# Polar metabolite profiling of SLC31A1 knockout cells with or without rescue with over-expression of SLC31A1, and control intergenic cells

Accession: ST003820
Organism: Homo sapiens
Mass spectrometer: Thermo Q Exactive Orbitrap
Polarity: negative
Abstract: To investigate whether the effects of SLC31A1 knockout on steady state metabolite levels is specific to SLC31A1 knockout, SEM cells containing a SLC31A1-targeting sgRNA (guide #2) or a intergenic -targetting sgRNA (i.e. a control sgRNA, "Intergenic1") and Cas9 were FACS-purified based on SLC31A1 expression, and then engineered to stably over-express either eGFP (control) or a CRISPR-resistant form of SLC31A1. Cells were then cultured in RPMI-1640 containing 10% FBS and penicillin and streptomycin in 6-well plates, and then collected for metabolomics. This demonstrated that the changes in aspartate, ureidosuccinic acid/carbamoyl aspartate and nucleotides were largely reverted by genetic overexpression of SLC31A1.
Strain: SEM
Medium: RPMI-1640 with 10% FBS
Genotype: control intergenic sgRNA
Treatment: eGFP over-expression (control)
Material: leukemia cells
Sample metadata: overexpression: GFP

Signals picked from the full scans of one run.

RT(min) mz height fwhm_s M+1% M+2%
3.15 188.083 1.7e6 6 - -
3.15 312.122 1.7e6 5 - -
3.15 236.094 1.7e6 4 - -
3.15 151.051 1.7e6 6 - -
3.15 238.110 1.7e6 5 - -
3.15 152.047 1.7e6 6 - -
3.15 159.031 1.7e6 6 - -
3.15 309.123 1.7e6 5 - -
3.15 139.051 1.7e6 6 - -
3.15 201.090 1.7e6 6 - -
3.15 273.111 1.6e6 4 - -
3.15 239.069 1.6e6 4 - -
3.15 240.101 1.6e6 5 - -
3.15 230.068 1.6e6 4 - -
3.15 290.117 1.6e6 4 - -
3.15 280.132 1.5e6 5 - -
3.15 149.083 1.5e6 6 - -
3.15 413.068 1.5e6 3 - -
3.15 250.085 1.5e6 5 - -
3.15 317.127 1.5e6 5 - -
3.15 310.143 1.5e6 5 - -
3.15 293.127 1.5e6 4 - -
3.15 245.116 1.5e6 4 - -
3.15 115.030 1.5e6 6 - -
3.15 231.100 1.5e6 5 - -
3.15 104.026 1.5e6 6 - -
3.15 244.121 1.5e6 5 - -
3.15 319.143 1.5e6 5 - -
3.15 338.138 1.5e6 5 - -
3.15 229.073 1.5e6 5 - -
3.15 347.138 1.5e6 4 - -
3.15 125.036 1.4e6 10 - -
3.15 119.062 1.4e6 6 - -
3.15 272.116 1.4e6 5 - -
3.15 307.107 1.4e6 6 - -
3.15 284.127 1.4e6 5 - -
3.15 287.127 1.4e6 5 - -
3.15 238.085 1.4e6 4 - -
3.15 234.100 1.4e6 4 - -
3.15 227.094 1.4e6 4 - -
3.15 298.106 1.4e6 5 - -
3.15 261.090 1.4e6 5 - -
3.15 270.111 1.4e6 4 - -
3.15 422.997 1.4e6 3 - -
3.15 291.111 1.4e6 5 - -
3.15 322.143 1.4e6 5 - -
3.15 180.078 1.3e6 6 - -
3.15 323.138 1.3e6 5 - -
3.15 271.132 1.3e6 5 - -
3.15 262.085 1.3e6 4 - -
3.15 324.122 1.3e6 4 - -
3.15 295.132 1.3e6 5 - -
3.15 349.154 1.3e6 5 - -
3.15 123.020 1.3e6 6 - -
3.15 292.096 1.3e6 5 - -
3.15 336.122 1.3e6 5 - -
3.15 242.069 1.3e6 4 - -
3.15 147.031 1.3e6 6 - -
3.15 260.116 1.3e6 5 - -
3.15 149.036 1.2e6 5 - -
3.15 117.046 1.2e6 6 - -
3.15 286.106 1.2e6 5 - -
3.15 319.107 1.2e6 6 - -
3.15 304.132 1.2e6 5 - -
3.15 151.063 1.2e6 5 - -
3.15 334.143 1.2e6 5 - -
3.15 162.079 1.2e6 6 - -
3.15 310.106 1.2e6 5 - -
3.15 146.047 1.2e6 6 - -
3.15 178.984 1.1e6 11 - -
3.15 279.111 1.1e6 5 - -
3.15 243.089 1.1e6 6 - -
3.15 268.132 1.1e6 5 - -
3.15 257.080 1.1e6 3 - -
3.15 289.106 1.1e6 5 - -
3.15 345.042 1.1e6 3 - -
3.15 178.985 1.1e6 16 - -
3.15 224.058 1.1e6 5 - -
3.15 387.052 1.1e6 4 - -
3.15 303.112 1.1e6 6 - -
3.15 288.101 1.1e6 5 - -
3.15 277.121 1.1e6 5 - -
3.15 258.111 1.1e6 5 - -
3.15 151.998 1.1e6 10 - -
3.15 417.063 1.1e6 3 - -
3.15 162.031 1.0e6 11 - -
3.15 274.086 1.0e6 5 - -
3.15 436.084 1.0e6 5 - -
3.15 337.118 1.0e6 5 - -
3.15 309.112 1.0e6 5 - -
3.15 429.063 1.0e6 4 - -
3.15 479.090 1.0e6 5 - -
3.15 179.001 1.0e6 6 - -
3.15 372.042 1.0e6 5 - -
3.15 353.149 1.0e6 5 - -
3.15 291.101 1.0e6 5 - -
3.15 274.095 1.0e6 5 - -
3.15 300.122 1.0e6 6 - -
3.15 351.133 9.9e5 5 - -
3.15 362.149 9.9e5 5 - -
3.15 363.133 9.9e5 6 - -
3.15 284.116 9.8e5 5 - -
3.15 374.149 9.8e5 5 - -
3.15 360.134 9.7e5 5 - -
3.15 232.121 9.7e5 5 - -
3.15 144.020 9.7e5 6 - -
3.15 233.105 9.6e5 7 - -
3.15 365.149 9.6e5 5 - -
3.15 454.095 9.4e5 5 - -
3.15 277.096 9.2e5 4 - -
3.15 268.085 9.1e5 5 - -
3.15 269.080 9.1e5 4 - -
3.15 424.085 9.0e5 5 - -
3.15 251.069 8.9e5 5 - -
3.15 268.121 8.9e5 5 - -
3.15 277.085 8.9e5 6 - -
3.15 250.074 8.8e5 5 - -
3.15 154.062 8.8e5 5 - -
3.15 140.047 8.7e5 5 - -
3.15 314.137 8.6e5 5 - -
3.15 337.154 8.6e5 5 - -
3.15 363.170 8.6e5 8 - -
3.15 315.112 8.6e5 5 - -
3.15 359.138 8.5e5 5 - -
3.15 369.042 8.5e5 5 - -
3.15 414.063 8.4e5 4 - -
3.15 295.096 8.4e5 5 - -
3.15 266.080 8.2e5 5 - -
3.15 411.053 8.2e5 5 - -
3.15 352.154 8.2e5 5 - -
3.15 332.138 8.2e5 5 - -
3.15 259.132 8.2e5 6 - -
3.15 190.054 8.2e5 32 - -
3.15 388.165 8.1e5 5 - -
3.15 377.149 8.1e5 5 - -
3.15 467.090 8.1e5 5 - -
3.15 401.068 7.9e5 3 - -
3.15 336.159 7.9e5 6 - -
3.15 360.042 7.8e5 5 - -
3.15 110.072 7.7e5 11 - -
3.15 247.096 7.5e5 5 - -
3.15 229.109 7.5e5 6 - -
3.15 385.037 7.4e5 5 - -
3.15 331.107 7.4e5 5 - -
3.15 254.069 7.2e5 6 - -
3.15 127.051 7.1e5 8 - -
3.15 456.074 7.1e5 3 - -
3.18 362.993 8.5e5 5 - -
3.20 353.050 1.9e6 14 19 6
3.26 820.571 7.4e5 27 - -
3.28 255.100 7.7e5 3 - -
3.28 166.015 7.5e5 27 - -
3.28 226.073 7.5e5 3 - -
3.28 239.105 6.4e5 3 - -
3.28 848.603 6.4e5 19 - -
3.28 267.100 5.8e5 10 - -
3.28 169.052 5.7e5 10 - -
3.33 383.058 1.3e6 6 - -
3.34 220.019 3.0e6 4 - -
3.34 461.909 2.0e6 29 - -
3.34 462.900 9.6e5 4 - -
3.34 558.835 7.9e5 8 - -
3.34 180.996 6.4e5 25 - -
3.39 143.036 8.1e5 8 - -
3.42 178.984 9.0e5 8 - -
3.42 392.987 8.3e5 28 - -
3.42 527.865 7.3e5 4 - -
3.42 154.015 6.5e5 29 - -
3.44 135.030 2.2e6 11 - -
3.44 99.009 5.7e5 14 - -
3.47 154.948 2.9e6 6 - -
3.47 169.000 1.5e6 14 - -
3.47 383.058 1.2e6 3 - -
3.47 399.052 1.0e6 3 - -
3.47 166.054 9.9e5 32 - -
3.47 225.090 9.6e5 3 - -
3.47 204.981 7.3e5 14 - -
3.47 243.100 6.5e5 4 - -
3.47 413.069 6.3e5 5 - -
3.47 492.877 6.3e5 3 - -
3.47 179.057 6.1e5 8 - -
3.47 213.982 6.0e5 10 - -
3.47 221.003 5.7e5 10 - -
3.47 230.105 5.6e5 3 - -
3.47 244.084 5.6e5 4 - -
3.50 151.963 1.9e6 40 - -
3.50 166.999 6.2e5 19 - -
3.52 112.999 7.2e5 6 - -
3.52 170.010 6.5e5 10 - -
3.52 86.025 6.0e5 32 - -
3.55 95.980 7.4e5 30 - -
3.58 291.957 4.1e6 41 - -
3.58 430.928 3.5e6 15 - -
3.58 365.975 3.1e6 19 17 -
3.58 526.863 2.8e6 16 - -
3.58 122.995 1.4e6 85 - -
3.58 123.009 1.3e6 16 - -
3.58 552.937 1.2e6 10 23 -
3.58 319.970 1.1e6 7 - -
3.58 448.920 1.1e6 25 - -
3.58 260.923 9.2e5 38 - -
3.58 308.960 8.6e5 21 - -
3.58 427.173 7.4e5 8 - -
3.58 200.998 7.0e5 27 - -
3.58 149.994 6.5e5 11 - -
3.60 490.882 3.0e6 5 - -
3.60 152.971 2.9e6 27 - -
3.60 854.882 1.4e6 19 - -
3.60 302.967 7.0e5 11 - -
3.62 426.985 8.3e5 10 - -
3.63 245.972 2.1e6 4 - -
3.63 426.899 1.4e6 7 - -
3.63 168.966 1.1e6 17 - -
3.63 155.963 9.4e5 11 - -
3.63 199.063 8.7e5 8 - -
3.63 120.009 8.4e5 32 - -
3.63 341.957 6.6e5 10 - -
3.65 83.025 4.7e6 56 - -
3.65 136.052 4.7e6 6 - -
3.65 118.041 4.6e6 6 - -
3.65 175.063 4.6e6 6 - -
3.65 159.068 4.5e6 13 - -
3.65 220.019 4.4e6 5 - -
3.65 122.036 4.3e6 8 - -
3.65 134.036 4.2e6 16 - -
3.65 120.057 4.1e6 16 - -
3.65 133.052 4.0e6 8 - -
3.65 82.041 3.7e6 14 - -
3.65 147.068 3.4e6 14 - -
3.65 426.962 3.2e6 6 - -
3.65 90.010 3.2e6 6 - -
3.65 173.083 3.1e6 5 - -
3.65 184.063 3.0e6 5 - -
3.65 202.073 2.9e6 5 - -
3.65 108.020 2.8e6 6 - -
3.65 136.004 2.7e6 40 - -
3.65 189.078 2.7e6 6 - -
3.65 198.079 2.6e6 6 - -
3.65 186.079 2.6e6 5 - -
3.65 150.067 2.5e6 6 - -
3.65 162.067 2.5e6 13 - -
3.65 128.964 2.4e6 35 - -
3.65 172.063 2.3e6 6 - -
3.65 187.063 2.3e6 6 - -
3.65 214.074 2.2e6 6 - -
3.65 210.079 2.2e6 6 - -
3.65 144.057 2.2e6 8 - -
3.65 161.047 2.1e6 6 - -
3.65 173.047 2.0e6 6 - -
3.65 200.094 2.0e6 5 - -
3.65 183.067 1.9e6 17 - -
3.65 383.058 1.9e6 4 - -
3.65 146.072 1.8e6 13 - -
3.65 160.052 1.8e6 6 - -
3.65 125.036 1.8e6 11 - -
3.65 97.041 1.7e6 16 - -
3.65 146.036 1.7e6 11 - -
3.65 216.089 1.6e6 6 - -
3.65 169.052 1.5e6 5 - -
3.65 166.062 1.4e6 6 - -
3.65 201.078 1.4e6 6 - -
3.65 158.047 1.4e6 6 - -
3.65 149.047 1.4e6 6 - -
3.65 134.073 1.3e6 5 - -
3.65 182.047 1.3e6 6 - -
3.65 275.014 1.3e6 6 - -
3.65 212.965 1.2e6 8 - -
3.65 255.100 1.2e6 3 - -
3.65 135.068 1.2e6 6 - -
3.65 174.067 1.2e6 8 - -
3.65 223.074 1.2e6 12 - -
3.65 216.933 1.2e6 11 - -
3.65 106.736 1.1e6 22 - -
3.65 98.025 1.1e6 22 - -
3.65 135.057 1.0e6 6 - -
3.65 230.105 9.8e5 4 - -
3.65 139.051 9.6e5 8 - -
3.65 151.998 9.4e5 11 - -
3.65 113.036 9.2e5 6 - -
3.65 153.007 9.1e5 6 - -
3.65 362.994 9.0e5 7 - -
3.65 164.047 9.0e5 6 - -
3.65 93.009 8.9e5 6 - -
3.65 152.047 8.5e5 5 - -
3.65 414.920 8.4e5 17 - -
3.65 161.083 8.0e5 6 - -
3.65 431.932 7.9e5 10 - -
3.65 229.085 7.1e5 6 - -
3.65 256.084 7.1e5 6 - -
3.65 230.068 6.0e5 8 - -
3.65 426.698 5.9e5 10 - -
3.65 203.058 5.7e5 6 - -
3.68 155.967 3.6e6 48 - -
3.68 156.966 1.4e6 29 - -
3.68 170.958 1.3e6 25 - -
3.68 187.960 1.0e6 13 - -
3.68 87.045 8.3e5 14 - -
3.68 152.982 7.2e5 10 - -
3.68 187.965 6.5e5 8 - -
3.68 95.014 6.3e5 10 - -
3.71 142.963 2.7e6 40 - -
3.71 123.009 2.2e6 17 - -
3.71 844.892 1.5e6 14 - -
3.71 168.984 1.5e6 25 - -
3.71 383.951 1.2e6 28 - -
3.71 430.941 1.0e6 6 - -
3.71 169.008 8.6e5 19 - -
3.71 114.968 8.1e5 21 - -
3.71 427.176 5.9e5 8 - -
3.73 228.089 1.6e6 5 - -
3.73 231.955 1.3e6 9 - -
3.73 111.994 1.3e6 14 - -
3.73 249.090 9.3e5 3 - -
3.75 237.090 1.0e6 2 - -
3.75 267.101 1.0e6 5 - -
3.75 244.084 1.0e6 6 - -
3.75 258.099 9.6e5 6 - -
3.75 255.100 9.6e5 6 - -
3.75 251.105 8.0e5 2 - -
3.75 239.105 6.4e5 2 - -
3.75 294.112 6.2e5 4 - -
3.76 149.997 3.3e6 14 - -
3.76 321.985 3.0e6 4 - -
3.76 154.995 1.7e6 13 - -
3.76 261.959 1.7e6 25 - -
3.76 127.972 1.1e6 21 - -
3.76 233.981 8.4e5 6 - -
3.76 105.022 8.4e5 14 - -
3.76 139.964 7.8e5 19 - -
3.79 490.882 2.7e6 5 - -
3.79 152.971 2.7e6 13 - -
3.79 116.025 1.7e6 16 - -
3.79 395.178 1.3e6 20 - -
3.79 213.982 1.2e6 14 - -
3.79 291.950 8.3e5 11 - -
3.79 461.983 7.7e5 10 - -
3.79 394.761 6.6e5 11 - -
3.79 343.967 6.6e5 5 - -
3.81 492.933 3.0e6 6 - -
3.81 171.015 1.8e6 6 - -
3.81 412.959 1.6e6 4 - -
3.81 294.969 5.9e5 11 - -
3.83 426.968 1.2e6 13 - -
3.83 395.941 7.8e5 8 - -
3.84 185.960 2.0e6 27 - -
3.84 824.909 1.4e6 11 - -
3.84 153.988 1.4e6 11 - -
3.84 243.990 6.6e5 6 - -
3.84 263.992 6.4e5 6 - -
3.87 289.954 4.0e6 34 22 -
3.87 230.947 2.5e6 36 - -
3.87 257.960 1.5e6 8 - -
3.87 256.974 1.4e6 9 - -
3.87 295.964 1.4e6 11 - -
3.89 257.870 1.4e6 8 - -
3.89 258.008 1.3e6 7 - -
3.89 394.877 8.4e5 5 - -
3.92 82.996 3.1e6 21 - -
3.92 122.025 1.1e6 6 - -
3.92 230.995 1.0e6 8 - -
3.92 277.990 9.7e5 11 - -
3.94 395.995 1.1e6 8 - -
3.94 395.941 1.0e6 8 - -
3.95 494.891 4.5e6 19 - -
3.95 154.995 3.5e6 25 - -
3.95 321.985 2.9e6 4 - -
3.95 384.944 1.4e6 33 - -
3.97 117.019 2.9e6 6 - -
3.97 134.036 1.9e6 6 - -
4.00 157.052 4.0e6 8 - -
4.00 233.982 2.8e6 11 - -
4.00 123.986 2.4e6 32 - -
4.00 351.011 1.6e6 6 - -
4.00 348.012 9.2e5 11 - -
4.02 167.005 3.9e6 21 - -
4.02 823.913 2.4e6 6 - -
4.02 259.970 2.2e6 10 - -
4.05 87.996 2.1e6 11 - -
4.05 256.974 2.1e6 5 - -
4.05 156.001 2.0e6 8 - -
4.05 394.916 2.0e6 6 - -
4.05 367.007 1.8e6 4 - -
4.05 257.956 1.4e6 6 - -
4.05 259.963 1.3e6 6 - -
4.05 78.906 1.1e6 8 - -
4.08 164.018 4.1e6 13 - -
4.08 321.985 3.4e6 7 - -
4.08 153.988 3.0e6 13 - -
4.08 258.094 2.5e6 8 - -
4.08 258.004 2.4e6 6 - -
4.08 200.013 1.9e6 8 - -
4.08 156.996 1.7e6 10 - -
4.08 228.008 1.3e6 8 - -
4.10 813.923 2.6e6 8 - -
4.10 257.872 2.2e6 19 - -
4.10 395.016 2.2e6 5 - -
4.10 410.961 2.0e6 8 - -
4.10 364.992 1.7e6 6 - -
4.10 151.994 1.4e6 8 - -
4.10 243.990 1.4e6 6 - -
